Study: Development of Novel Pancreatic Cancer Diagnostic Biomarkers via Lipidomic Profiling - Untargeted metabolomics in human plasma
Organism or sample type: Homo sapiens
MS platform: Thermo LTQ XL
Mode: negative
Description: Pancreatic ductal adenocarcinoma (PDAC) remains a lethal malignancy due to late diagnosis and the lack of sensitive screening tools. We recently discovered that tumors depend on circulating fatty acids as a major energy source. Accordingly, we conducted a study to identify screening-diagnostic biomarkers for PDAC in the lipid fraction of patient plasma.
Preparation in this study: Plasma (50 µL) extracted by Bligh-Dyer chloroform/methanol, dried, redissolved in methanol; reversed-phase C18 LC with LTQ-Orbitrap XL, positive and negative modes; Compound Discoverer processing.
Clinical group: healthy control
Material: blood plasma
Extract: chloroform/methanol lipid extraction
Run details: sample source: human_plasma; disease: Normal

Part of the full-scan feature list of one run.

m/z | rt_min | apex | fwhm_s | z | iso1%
558.3 | 4.61 | 6.4e4 | 4 | - | -
493.4 | 4.62 | 5.7e4 | 6 | - | -
465.3 | 4.63 | 5.2e5 | 11 | 1 | 28
250.1 | 4.63 | 4.4e4 | 4 | - | -
173.1 | 4.66 | 1.4e5 | 10 | - | -
187.1 | 4.66 | 7.5e4 | 10 | - | -
201.1 | 4.66 | 5.6e4 | 8 | - | -
159.1 | 4.66 | 5.4e4 | 7 | - | -
145.1 | 4.66 | 5.2e4 | 6 | - | -
243.2 | 4.66 | 4.6e4 | 6 | - | -
215.2 | 4.66 | 4.1e4 | 2 | - | -
229.2 | 4.68 | 5.3e4 | 10 | - | -
103.0 | 4.72 | 8.8e4 | 6 | - | -
479.3 | 4.72 | 7.7e4 | 4 | - | -
169.0 | 4.72 | 6.7e4 | 12 | - | -
130.9 | 4.72 | 4.9e4 | 5 | - | -
363.3 | 4.77 | 1.5e5 | 4 | - | -
316.9 | 4.79 | 1.3e5 | 15 | - | -
423.3 | 4.80 | 2.4e5 | 4 | - | -
327.3 | 4.80 | 2.3e5 | 7 | - | -
355.3 | 4.80 | 2.2e5 | 5 | - | -
369.3 | 4.80 | 1.5e5 | 13 | - | -
313.3 | 4.80 | 9.9e4 | 11 | - | -
353.3 | 4.80 | 6.9e4 | 8 | - | -
297.2 | 4.80 | 6.6e4 | 4 | - | -
381.3 | 4.80 | 6.4e4 | 8 | - | -
367.3 | 4.80 | 5.8e4 | 7 | - | -
255.2 | 4.81 | 2.5e5 | 4 | - | -
339.3 | 4.81 | 5.4e4 | 6 | - | -
175.0 | 4.81 | 5.3e4 | 6 | - | -
285.2 | 4.81 | 5.0e4 | 5 | - | -
473.3 | 4.87 | 1.2e5 | 4 | - | -
493.3 | 4.87 | 1.0e5 | 6 | - | -
281.2 | 4.88 | 7.5e5 | 4 | 1 | 19
383.4 | 4.90 | 9.5e4 | 14 | - | -
317.2 | 4.90 | 9.1e4 | 4 | - | -
139.0 | 4.90 | 6.7e4 | 10 | - | -
113.0 | 4.91 | 1.3e6 | 12 | - | -
249.0 | 4.91 | 3.2e5 | 14 | - | -
181.0 | 4.91 | 3.1e5 | 13 | - | -
397.4 | 4.91 | 6.2e4 | 5 | - | -
334.3 | 4.92 | 1.7e5 | 4 | - | -
529.4 | 4.92 | 9.9e4 | 3 | - | -
393.3 | 4.94 | 1.8e5 | 5 | - | -
229.2 | 4.96 | 5.4e4 | 3 | - | -
173.1 | 4.97 | 1.3e5 | 21 | - | -
187.1 | 4.97 | 7.2e4 | 5 | - | -
201.1 | 4.97 | 5.9e4 | 3 | - | -
377.3 | 5.02 | 1.7e6 | 6 | 1 | 22
379.3 | 5.02 | 5.4e5 | 6 | 1 | 19
387.3 | 5.02 | 4.7e5 | 5 | 1 | 21
404.3 | 5.02 | 2.8e5 | 6 | - | -
346.2 | 5.05 | 8.1e5 | 5 | 1 | 19
564.3 | 5.05 | 6.7e5 | 5 | 1 | 33
103.0 | 5.05 | 1.2e5 | 17 | - | -
238.9 | 5.06 | 5.7e4 | 13 | - | -
130.0 | 5.10 | 5.0e4 | 14 | - | -
187.1 | 5.11 | 6.6e4 | 7 | - | -
145.1 | 5.14 | 4.4e4 | 9 | - | -
243.2 | 5.18 | 4.6e4 | 12 | - | -
250.1 | 5.18 | 3.7e4 | 8 | - | -
383.3 | 5.19 | 7.3e4 | 18 | - | -
257.2 | 5.19 | 4.7e4 | 13 | - | -
658.5 | 5.20 | 5.8e4 | 3 | - | -
201.1 | 5.23 | 5.4e4 | 13 | - | -
187.1 | 5.24 | 7.0e4 | 7 | - | -
229.2 | 5.24 | 5.4e4 | 11 | - | -
293.2 | 5.24 | 3.9e4 | 11 | - | -
215.2 | 5.24 | 3.8e4 | 9 | - | -
527.3 | 5.29 | 5.6e4 | 3 | - | -
341.3 | 5.34 | 6.8e4 | 25 | - | -
283.3 | 5.35 | 2.2e5 | 5 | - | -
367.2 | 5.36 | 5.1e4 | 4 | - | -
139.0 | 5.37 | 8.5e4 | 10 | - | -
372.3 | 5.38 | 1.3e5 | 5 | - | -
355.3 | 5.38 | 1.2e5 | 10 | - | -
187.1 | 5.44 | 9.5e4 | 14 | - | -
130.0 | 5.44 | 4.7e4 | 2 | - | -
173.1 | 5.49 | 1.7e5 | 8 | - | -
201.1 | 5.49 | 8.5e4 | 12 | - | -
243.2 | 5.49 | 7.7e4 | 20 | - | -
215.2 | 5.49 | 7.2e4 | 12 | - | -
369.3 | 5.50 | 1.7e5 | 5 | - | -
383.4 | 5.50 | 1.2e5 | 6 | - | -
187.1 | 5.50 | 1.1e5 | 7 | - | -
397.4 | 5.50 | 1.0e5 | 6 | - | -
411.4 | 5.50 | 1.0e5 | 6 | - | -
100.9 | 5.50 | 9.1e4 | 15 | - | -
229.2 | 5.50 | 8.9e4 | 11 | - | -
271.2 | 5.50 | 8.5e4 | 13 | - | -
257.2 | 5.50 | 8.3e4 | 12 | - | -
169.0 | 5.50 | 7.9e4 | 751 | - | -
293.2 | 5.50 | 7.3e4 | 12 | - | -
285.2 | 5.50 | 6.6e4 | 17 | - | -
299.3 | 5.50 | 6.5e4 | 19 | - | -
313.3 | 5.50 | 6.4e4 | 15 | - | -
327.3 | 5.50 | 6.2e4 | 14 | - | -
159.0 | 5.53 | 6.3e4 | 42 | - | -
130.9 | 5.54 | 1.4e5 | 29 | - | -
885.5 | 5.56 | 1.4e5 | 12 | 1 | 48
